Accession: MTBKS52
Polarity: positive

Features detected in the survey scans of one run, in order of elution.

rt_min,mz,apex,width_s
17.56,112.086,2.4e1,6
17.57,540.535,5.5e1,13
17.57,639.632,3.8e1,5
17.57,687.637,3.7e1,4
17.57,719.694,2.7e1,4
17.57,774.634,1.2e1,3
17.58,445.310,3.3e1,8
17.58,304.977,2.3e1,8
17.59,102.128,5.2e1,9
17.59,730.683,4.2e1,2
17.59,685.427,4.2e1,11
17.59,401.283,4.2e1,9
17.59,691.669,3.5e1,2
17.59,145.985,3.1e1,4
17.59,833.624,3.1e1,4
17.59,371.275,2.4e1,5
17.59,532.479,2.3e1,7
17.59,147.929,1.1e1,4
17.60,722.683,4.4e1,4
17.60,116.108,2.5e1,6
17.61,265.961,5.2e1,9
17.61,587.520,4.9e1,5
17.61,611.616,3.6e1,5
17.61,544.472,2.9e1,8
17.61,661.630,5.1e1,5
17.61,740.652,2.9e1,5
17.61,739.704,2.0e1,6
17.61,543.435,1.8e1,4
17.62,265.957,4.8e1,4
17.62,643.572,4.4e1,4
17.62,764.531,4.3e1,4
17.62,561.503,4.2e1,12
17.62,141.140,4.1e1,4
17.62,748.686,3.2e1,3
17.62,430.902,2.8e1,5
17.62,757.656,2.1e1,5
17.63,158.966,4.5e1,8
17.63,385.285,3.2e1,6
17.63,754.679,2.8e1,3
17.63,135.002,1.7e1,8
17.64,577.535,5.7e1,8
17.64,563.507,4.9e1,4
17.64,696.641,4.4e1,4
17.64,736.711,3.9e1,5
17.64,459.324,1.6e1,6
17.64,261.131,1.1e1,3
17.65,700.642,5.1e1,4
17.65,615.553,4.2e1,4
17.65,752.716,3.2e1,2
17.65,413.257,3.0e1,6
17.65,102.125,2.1e1,5
17.66,573.488,4.8e1,4
17.66,671.613,4.6e1,8
17.66,709.502,3.1e1,7
17.66,313.228,2.3e1,6
17.67,683.608,4.7e1,5
17.67,694.491,4.6e1,5
17.67,129.990,3.1e1,16
17.67,551.516,5.0e1,16
17.67,357.254,4.3e1,13
17.67,583.589,3.9e1,5
17.67,542.542,3.5e1,5
17.67,612.621,3.2e1,5
17.67,759.667,3.2e1,5
17.67,571.484,3.1e1,4
17.67,598.618,2.8e1,10
17.67,717.679,2.6e1,7
17.67,505.437,2.4e1,3
17.68,588.539,5.7e1,8
17.68,699.622,3.5e1,7
17.68,515.423,2.5e1,4
17.68,752.488,1.9e1,5
17.68,686.425,1.9e1,3
17.69,751.501,3.8e1,4
17.69,701.638,3.7e1,3
17.69,504.427,2.1e1,8
17.70,657.580,4.8e1,6
17.70,510.485,4.3e1,5
17.70,764.729,2.5e1,3
17.70,491.414,2.1e1,6
17.71,588.533,5.6e1,6
17.71,585.498,3.8e1,3
17.71,653.657,2.9e1,9
17.71,664.433,1.8e1,7
17.71,415.291,1.5e1,7
17.72,670.608,5.7e1,6
17.72,547.483,5.2e1,7
17.72,691.662,3.8e1,7
17.72,545.460,3.4e1,6
17.72,525.500,3.2e1,7
17.72,406.319,3.0e1,7
17.72,498.492,3.0e1,6
17.72,735.685,2.9e1,5
17.72,705.706,2.0e1,6
17.72,528.547,2.0e1,4
17.72,629.549,5.4e1,7
17.72,641.571,5.3e1,7
17.72,656.589,5.2e1,8
17.72,655.572,3.9e1,5
17.72,512.509,3.1e1,9
17.72,335.275,2.1e1,5
17.73,536.501,5.3e1,3
17.73,539.521,3.9e1,6
17.73,559.484,3.7e1,9
17.73,681.620,3.6e1,4
17.73,669.593,3.5e1,4
17.73,304.970,1.9e1,5
17.73,786.739,1.5e1,5
17.73,170.097,1.4e1,6
17.74,688.654,5.6e1,3
17.74,524.510,4.5e1,7
17.74,535.484,4.2e1,4
17.74,726.661,3.5e1,3
17.74,556.449,3.1e1,4
17.74,406.331,2.8e1,4
17.74,773.629,2.4e1,4
17.75,553.541,4.4e1,12
17.75,572.486,4.2e1,6
17.75,513.407,2.3e1,4
17.75,465.411,2.0e1,4
17.76,577.528,5.8e1,8
17.76,599.518,4.5e1,6
17.76,561.496,4.4e1,5
17.76,509.461,3.5e1,7
17.76,508.472,3.3e1,4
17.76,521.478,3.2e1,6
17.76,217.104,3.1e1,4
17.76,542.562,2.7e1,3
17.76,341.266,2.1e1,3
17.76,391.284,1.9e1,8
17.76,480.431,1.7e1,8
17.77,574.518,4.7e1,9
17.77,371.270,1.9e1,4
17.77,774.757,1.7e1,3
17.78,549.500,5.6e1,14
17.78,585.484,4.2e1,4
17.78,518.452,2.6e1,6
17.78,485.377,1.4e1,5
17.78,651.641,5.2e1,4
17.78,657.595,4.9e1,4
17.78,702.661,4.7e1,4
17.80,527.842,5.6e1,5
17.80,712.650,4.0e1,5
17.80,729.598,3.3e1,4
17.82,422.792,5.4e1,4
17.82,178.990,3.2e1,6
17.83,244.887,5.4e1,3
17.83,146.982,4.0e1,3
17.84,125.961,3.9e1,5
17.84,240.888,2.8e1,3
17.85,112.516,2.7e1,2
17.85,446.704,2.5e1,4
17.86,130.005,2.7e1,4
17.86,225.883,1.5e1,4
17.86,122.963,8.1e0,4
17.87,314.816,2.6e1,4
17.87,166.981,1.9e1,6
17.87,187.964,1.7e1,4
17.87,155.980,1.6e1,3
17.87,139.465,1.5e1,3
17.87,442.728,1.2e1,5
17.88,396.729,4.2e1,3
17.88,212.882,2.8e1,3
17.88,508.687,1.7e1,3
17.88,627.605,9.1e0,4
17.89,174.957,5.5e1,3
17.89,133.929,3.8e1,5
17.89,175.953,2.1e1,3
17.90,201.975,5.3e1,2
17.90,456.745,6.1e0,5
17.91,391.783,2.4e1,3
17.91,129.954,2.0e1,7
17.91,443.761,1.2e1,4
17.92,124.959,1.3e1,4
17.92,462.820,1.0e1,4
17.92,373.795,7.1e0,4
17.93,183.979,2.3e1,4
17.93,151.953,1.8e1,4
17.93,170.980,1.1e1,4
17.94,156.969,5.5e1,12
17.94,110.519,3.4e1,12
17.94,201.003,3.2e1,6
17.94,138.989,2.2e1,4
17.94,291.866,1.9e1,3
17.94,410.773,1.6e1,5
17.94,257.887,1.1e1,6
17.94,125.467,1.0e1,5
17.95,131.969,2.4e1,6
17.95,146.975,2.0e1,3
17.95,223.984,1.9e1,4
17.95,124.955,1.7e1,3
17.95,359.810,1.2e1,5
17.95,412.769,7.4e0,4
17.96,176.972,1.6e1,5
17.96,597.656,1.5e1,5
17.96,103.954,1.1e1,5
17.96,110.964,1.1e1,6
17.97,304.888,4.7e1,14
17.97,112.017,3.7e1,8
17.97,512.813,3.2e1,9
17.97,494.798,3.0e1,4
17.97,125.964,1.8e1,8
17.97,103.959,1.2e1,8
17.97,112.521,9.1e0,3
17.98,512.821,3.1e1,4
17.98,158.008,2.9e1,4
17.98,421.779,1.5e1,8
17.98,136.456,1.4e1,4
17.98,521.739,9.1e0,3
17.99,180.987,1.9e1,6
17.99,127.453,1.4e1,10
17.99,208.941,1.0e1,5
17.99,148.467,1.0e1,7
17.99,492.716,1.0e1,5
18.00,409.786,1.8e1,5
18.00,454.783,1.4e1,4
18.00,238.365,1.0e1,4
18.00,184.982,2.7e1,4
18.00,109.020,1.7e1,9
18.00,148.967,1.0e1,3
18.02,137.988,2.1e1,4
18.02,112.519,9.1e0,6
18.02,122.968,6.5e0,7
18.03,256.893,2.9e1,6
18.03,276.896,2.6e1,5
18.03,494.807,2.5e1,5
18.03,146.977,2.0e1,4
18.03,358.814,9.1e0,4
18.04,185.921,1.3e1,5
18.04,297.897,1.1e1,4
18.04,362.794,8.1e0,4
18.05,480.710,2.6e1,5
18.05,183.985,2.5e1,11
18.05,157.997,2.4e1,3
18.05,138.970,1.1e1,5
18.05,217.860,1.8e1,9
18.05,218.864,1.5e1,6
18.05,125.474,1.1e1,2
18.06,288.895,1.6e1,11
18.06,148.978,1.0e1,4
18.06,223.980,8.1e0,4
18.07,263.861,3.7e1,11
18.07,275.885,3.5e1,4
18.07,185.918,1.3e1,4
18.07,225.891,8.7e0,4
18.09,143.963,3.4e1,5
18.09,238.368,1.5e1,3
18.09,136.457,1.1e1,7
18.10,145.928,3.3e1,4
18.10,184.978,2.4e1,5
18.10,364.788,1.1e1,9
18.10,471.799,7.1e0,5
18.10,138.988,1.9e1,5
18.10,180.984,1.3e1,7
18.10,235.874,1.1e1,3
18.10,257.891,1.0e1,3
18.10,415.745,6.1e0,7
18.11,115.966,4.4e1,20
18.11,146.971,1.6e1,3
18.12,525.706,1.6e1,8
18.12,160.965,1.1e1,6
18.13,109.017,8.1e0,4
18.13,245.868,8.1e0,4
18.14,275.889,3.0e1,5
18.14,200.997,1.3e1,3
18.14,102.013,1.1e1,11
18.14,264.868,1.0e1,5
18.15,149.949,1.6e1,7
18.15,671.646,6.1e0,4
18.15,124.956,6.1e0,8
18.16,241.883,2.8e1,6
18.16,276.895,2.8e1,5
18.16,127.456,1.0e1,6
18.17,145.954,2.3e1,6
18.17,236.939,7.1e0,3
18.18,291.862,1.6e1,11
18.18,305.890,1.5e1,4
18.18,242.882,1.0e1,5
18.19,157.998,2.9e1,4
18.19,140.997,9.6e0,3
18.20,481.710,1.7e1,5
18.21,185.916,9.1e0,3
18.21,334.865,9.1e0,3
18.21,336.841,5.1e0,5
18.22,131.970,1.7e1,4
18.22,302.895,6.1e0,6
18.23,409.770,9.1e0,3
18.23,130.006,9.1e0,9
18.23,111.520,9.1e0,5
18.24,118.944,2.0e1,4
18.24,406.788,1.3e1,3
18.24,293.837,8.1e0,4
18.25,244.865,3.2e1,4
18.25,105.961,8.1e0,8
18.25,215.861,6.1e0,4
18.26,265.871,9.7e0,7
18.26,153.945,7.1e0,8
18.26,238.363,7.1e0,5
18.26,208.932,5.1e0,5
18.27,285.894,1.2e1,2
18.27,149.954,1.6e1,4
18.27,140.993,1.4e1,3
18.27,217.855,1.3e1,9
18.27,597.634,7.4e0,7
18.30,143.960,4.8e1,12
18.30,129.956,8.7e0,6
18.31,334.785,6.1e0,8
18.32,114.970,4.4e1,11
18.32,112.954,2.2e1,5
18.32,201.006,9.1e0,3
18.32,236.944,7.5e0,6
18.32,100.958,6.1e0,5
18.34,408.780,3.4e1,13
18.34,124.958,5.8e0,8
18.36,140.991,1.4e1,4
18.37,117.935,3.4e1,10
18.37,453.779,1.6e1,6
18.37,131.929,1.0e1,6
18.38,112.958,2.7e1,4
18.38,118.943,2.5e1,6
18.38,303.886,1.2e1,3
18.38,169.973,1.0e1,4
18.38,137.964,9.9e0,4
18.38,108.962,9.1e0,4
18.39,244.869,1.7e1,7
18.39,195.906,8.2e0,5
18.39,187.950,6.1e0,4
18.41,114.963,3.2e1,13
18.41,111.021,1.8e1,3
18.42,118.940,3.1e1,8
18.43,145.932,5.3e1,5
18.43,182.980,4.6e1,3
18.43,126.969,1.1e1,3
18.43,102.016,8.1e0,7
18.43,103.957,7.1e0,3
18.44,256.886,1.6e1,3
18.44,363.796,1.4e1,3
18.45,146.939,2.0e1,10
18.45,115.972,1.8e1,3
18.46,149.951,9.1e0,5
18.47,186.955,4.6e1,19
18.47,145.929,3.6e1,5
18.47,107.952,1.6e1,5
18.47,126.972,8.1e0,4
18.49,287.879,1.8e1,6
18.49,363.789,1.5e1,4
18.50,128.949,5.6e1,12
18.50,114.967,2.7e1,4
18.50,163.936,1.1e1,6
18.51,263.867,2.7e1,4
18.51,139.021,7.1e0,4
18.52,156.963,8.1e0,4
18.53,159.964,3.3e1,6
18.53,100.930,2.0e1,9
18.53,137.966,1.1e1,2
18.54,135.946,3.1e1,8
18.55,303.877,1.3e1,3
18.56,145.930,3.7e1,4
18.56,102.011,5.8e0,7
18.58,112.958,1.5e1,8
18.59,263.868,2.4e1,4
18.60,102.089,9.1e0,3
18.60,184.978,9.1e0,4
18.60,101.964,7.0e0,7
18.62,318.786,7.1e0,6
18.62,106.988,5.1e0,3
18.63,146.937,2.2e1,7
18.64,159.970,2.4e1,4
18.65,135.944,2.8e1,5
18.66,102.088,7.4e0,5
18.67,145.932,5.2e1,25
18.67,184.985,1.2e1,7
18.67,154.971,1.1e1,5
18.68,157.997,1.5e1,5
18.70,143.959,4.4e1,20
18.71,145.928,4.0e1,12
18.71,107.952,2.3e1,13
18.71,112.953,1.0e1,4
18.71,414.751,7.1e0,3
18.71,235.865,1.0e1,9
18.71,156.968,9.4e0,6
18.72,408.782,1.9e1,5
18.72,101.967,8.1e0,3
18.74,128.952,4.4e1,9
18.74,258.889,3.3e1,4
18.74,100.934,2.8e1,13
18.74,163.939,2.1e1,6
18.74,137.967,9.1e0,4
18.76,363.784,1.0e1,3
18.76,102.009,8.1e0,4
18.76,142.960,3.2e1,24
18.77,114.972,9.1e0,3
18.80,100.931,2.4e1,2
18.81,139.966,2.3e1,4
18.81,182.973,2.1e1,3
18.82,117.935,4.2e1,21
18.82,114.966,1.9e1,3
18.82,156.964,1.3e1,2
18.84,275.882,1.0e1,4
18.84,102.094,8.1e0,9
